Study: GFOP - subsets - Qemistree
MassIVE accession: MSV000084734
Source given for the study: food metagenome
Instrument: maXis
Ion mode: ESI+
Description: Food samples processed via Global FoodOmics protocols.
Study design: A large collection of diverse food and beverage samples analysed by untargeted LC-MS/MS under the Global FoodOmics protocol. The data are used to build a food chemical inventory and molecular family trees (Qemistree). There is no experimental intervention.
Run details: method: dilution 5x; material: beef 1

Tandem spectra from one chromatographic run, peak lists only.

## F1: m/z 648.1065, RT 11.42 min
1. 648.1091 999
2. 438.2932 21
3. 389.2525 16
4. 563.3806 16
5. 447.2939 15
6. 467.3171 15
7. 409.2731 12
8. 505.3337 11
9. 496.3080 10
10. 632.0855 10

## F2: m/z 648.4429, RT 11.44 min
1. 648.4422 999
2. 447.2957 20
3. 389.2512 17
4. 621.4148 12
5. 117.0921 11
6. 563.3665 11
7. 617.0959 10
8. 409.2585 9
9. 351.2251 9
10. 371.2399 9
11. 632.4368 9
12. 496.3389 9
13. 438.2914 8
14. 467.3114 8

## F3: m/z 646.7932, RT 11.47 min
1. 632.4235 999
2. 632.0784 961
3. 389.2525 865
4. 447.2971 860
5. 438.2867 833
6. 438.7907 689
7. 563.3755 679
8. 621.4138 679
9. 505.3300 657
10. 467.3120 609
11. 380.2481 518
12. 409.2685 507
13. 632.7677 497
14. 380.7518 454

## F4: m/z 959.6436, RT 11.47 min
1. 959.6409 999
2. 591.3831 25
3. 649.4098 24
4. 99.0787 22
5. 533.3240 21
6. 765.4991 17

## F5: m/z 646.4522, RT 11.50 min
1. 632.0866 999
2. 632.4274 988
3. 563.3823 818
4. 505.3365 692
5. 409.2685 686
6. 632.7679 565
7. 313.2028 560
8. 496.3289 533
9. 554.3713 533
10. 186.1243 527
11. 438.2834 521
12. 467.3210 521
13. 351.2305 511
14. 389.2482 511

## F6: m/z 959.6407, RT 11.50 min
1. 959.6404 999
2. 117.0903 23
3. 417.2420 17
4. 157.1223 17
5. 649.4119 17
6. 200.1204 16
7. 99.0763 15
8. 175.1351 15
9. 765.4951 14
10. 795.5719 14
11. 957.6675 13
12. 177.1243 13
13. 823.5560 13

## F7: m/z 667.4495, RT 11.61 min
1. 667.4466 999
2. 510.5681 51
3. 409.2705 49
4. 648.1202 45

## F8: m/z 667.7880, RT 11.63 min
1. 667.7891 999
2. 510.5633 32
3. 467.3075 21
4. 423.2677 19

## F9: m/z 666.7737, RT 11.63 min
1. 666.7721 999
2. 510.5658 77
3. 409.2679 47
4. 652.0997 47

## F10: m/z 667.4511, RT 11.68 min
1. 667.4514 999
2. 651.7733 35
3. 651.4405 26
4. 652.1038 22
5. 389.2545 14
6. 438.2914 13
7. 652.4426 13
8. 510.5665 12
9. 533.3327 11
10. 117.0911 11
11. 380.2473 11
12. 409.2638 10
13. 447.2904 10
14. 87.0437 8

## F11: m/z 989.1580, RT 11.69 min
1. 989.1649 999
2. 389.2524 28

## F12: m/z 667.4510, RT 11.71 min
1. 667.4532 999
2. 651.4373 25
3. 651.7694 24
4. 447.2942 20
5. 652.1088 19
6. 665.5339 13
7. 510.5611 12
8. 438.2836 11
9. 380.2473 11
10. 496.3305 10
11. 371.2391 9
12. 475.2863 9
13. 510.3298 9
14. 380.7473 8

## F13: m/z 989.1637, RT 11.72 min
1. 989.1654 999
2. 986.6995 25
3. 117.0947 23
4. 417.2477 20
5. 987.1607 20
6. 175.1321 19

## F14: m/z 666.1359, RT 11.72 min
1. 651.7692 999
2. 409.2697 954
3. 651.4315 679
4. 467.3081 621
5. 652.0979 539
6. 438.2845 530
7. 447.2992 522
8. 510.5619 465
9. 591.3734 452
10. 496.3300 419
11. 380.2443 407
12. 117.0938 366
13. 661.4408 350
14. 467.8101 345

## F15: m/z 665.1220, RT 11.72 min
1. 652.0933 999
2. 409.2696 912
3. 651.4404 764
4. 651.7737 702
5. 380.2481 694
6. 467.3134 657
7. 510.5638 648
8. 510.3337 537
9. 663.5056 475
10. 481.3042 454
11. 475.2970 446
12. 525.3489 442
13. 394.2519 429
14. 380.7482 400

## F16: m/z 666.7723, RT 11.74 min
1. 666.7718 999
2. 651.7686 68
3. 651.4241 43
4. 409.2684 36
5. 467.3105 34
6. 652.1071 33
7. 505.3343 33
8. 380.2448 31
9. 389.2541 30
10. 438.2909 28
11. 646.9343 26
12. 662.5843 25
13. 380.7586 24
14. 563.3741 24

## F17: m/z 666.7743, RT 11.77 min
1. 666.7713 999
2. 651.7738 82
3. 438.2868 75
4. 447.2900 52
5. 621.4258 51
6. 389.2558 46
7. 409.2618 44
8. 652.0988 43
9. 496.3305 35
10. 525.3564 32
11. 495.2638 31
12. 651.4457 31
13. 510.5647 30
14. 467.2936 29

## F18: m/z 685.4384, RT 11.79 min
1. 685.4384 999
2. 685.2844 8

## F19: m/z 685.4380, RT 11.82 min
1. 685.4380 999

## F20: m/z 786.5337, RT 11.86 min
1. 124.0859 999
2. 125.0850 447
3. 184.0729 280
4. 123.0900 160
5. 607.3951 90
6. 124.0645 73
7. 663.4507 60
8. 551.3349 57
9. 126.0824 53
10. 664.4592 52
11. 126.1040 51
12. 784.2245 46

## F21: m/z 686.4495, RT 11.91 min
1. 686.4504 999
2. 671.1179 42
3. 671.4496 42
4. 670.7838 42
5. 683.4354 24
6. 475.2886 23
7. 135.0033 22
8. 671.7770 19
9. 672.1238 17
10. 417.2462 16
11. 423.2697 16

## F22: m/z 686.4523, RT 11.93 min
1. 686.4525 999
2. 671.4492 45
3. 670.7844 43
4. 671.1246 29
5. 683.4334 22
6. 621.4236 16
7. 683.9483 15
8. 452.2850 14
9. 467.3157 14
10. 649.4174 13
11. 475.2859 12
12. 684.6103 12

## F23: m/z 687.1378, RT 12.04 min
1. 687.1361 999
2. 685.4360 90
3. 389.2575 15
4. 621.4215 12
5. 438.2914 11
6. 679.4543 11
7. 671.4426 8
8. 175.1335 8
9. 409.7738 7
10. 684.4246 7
11. 671.1026 7

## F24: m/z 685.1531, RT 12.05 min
1. 683.4358 999
2. 505.3326 987
3. 447.2866 821
4. 671.1155 717
5. 679.4658 656
6. 233.1732 625
7. 563.3705 564
8. 467.3060 540
9. 467.8122 540
10. 583.3860 533
11. 389.2520 497
12. 496.8347 497
13. 322.2048 472
14. 682.3980 472

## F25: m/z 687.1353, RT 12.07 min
1. 687.1367 999
2. 685.4345 72
3. 447.2925 16
4. 438.2893 11
5. 409.2688 11
6. 313.1949 10
7. 467.3099 10
8. 467.8085 10
9. 670.7815 8
10. 671.4422 7

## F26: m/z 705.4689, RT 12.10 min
1. 705.4645 999
2. 686.8069 209
3. 687.1365 207
4. 687.4704 115
5. 690.4714 96

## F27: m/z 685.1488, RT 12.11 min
1. 683.4390 999
2. 616.5038 929
3. 438.2840 790
4. 615.4929 744
5. 447.2870 738
6. 683.3917 581
7. 467.3050 575

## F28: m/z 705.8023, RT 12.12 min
1. 705.8008 999
2. 687.1334 90
3. 686.7994 60
4. 690.1334 40
5. 423.7659 31

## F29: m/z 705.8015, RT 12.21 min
1. 705.8027 999
2. 690.1309 46
3. 690.4599 42
4. 691.1324 39
5. 423.7691 28
6. 533.3387 28
7. 539.3417 25
8. 417.2538 21
9. 690.7929 20

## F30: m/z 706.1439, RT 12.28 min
1. 706.1478 999
2. 690.8044 34
3. 690.4573 27
4. 690.1248 18

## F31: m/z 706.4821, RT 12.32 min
1. 706.4816 999
2. 409.2710 18
3. 690.1375 18
4. 583.3922 15
5. 563.3738 14

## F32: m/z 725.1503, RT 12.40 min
1. 725.1522 999
2. 685.4352 118
3. 706.1525 113
4. 706.4843 80
5. 706.8123 71
6. 710.4805 53

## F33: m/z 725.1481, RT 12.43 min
1. 725.1456 999
2. 706.4814 87
3. 706.8168 65
4. 710.1378 61
5. 686.4423 53
6. 709.4897 50
7. 709.8128 49
8. 685.4455 47
9. 706.1666 40

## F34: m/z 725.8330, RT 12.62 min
1. 725.8284 999
2. 685.4360 123
3. 686.4336 38

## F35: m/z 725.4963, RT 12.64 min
1. 725.4960 999
2. 685.4379 115
3. 686.4377 65
4. 710.1371 43

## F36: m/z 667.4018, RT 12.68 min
1. 667.4016 999
2. 510.5576 137

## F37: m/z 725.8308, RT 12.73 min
1. 725.8283 999
2. 685.4377 54
3. 467.3083 24

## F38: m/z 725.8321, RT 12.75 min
1. 725.8304 999
2. 685.4366 24
3. 409.7730 16

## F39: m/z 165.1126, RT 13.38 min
1. 159.9684 999
2. 141.9579 526
3. 131.9734 316
4. 113.9634 308
5. 150.0137 297
6. 143.9962 105
7. 122.0194 93
8. 148.0179 81
9. 158.9613 81
10. 158.0016 79
11. 145.0350 78
12. 140.9504 77
13. 97.9689 75
14. 160.9700 74
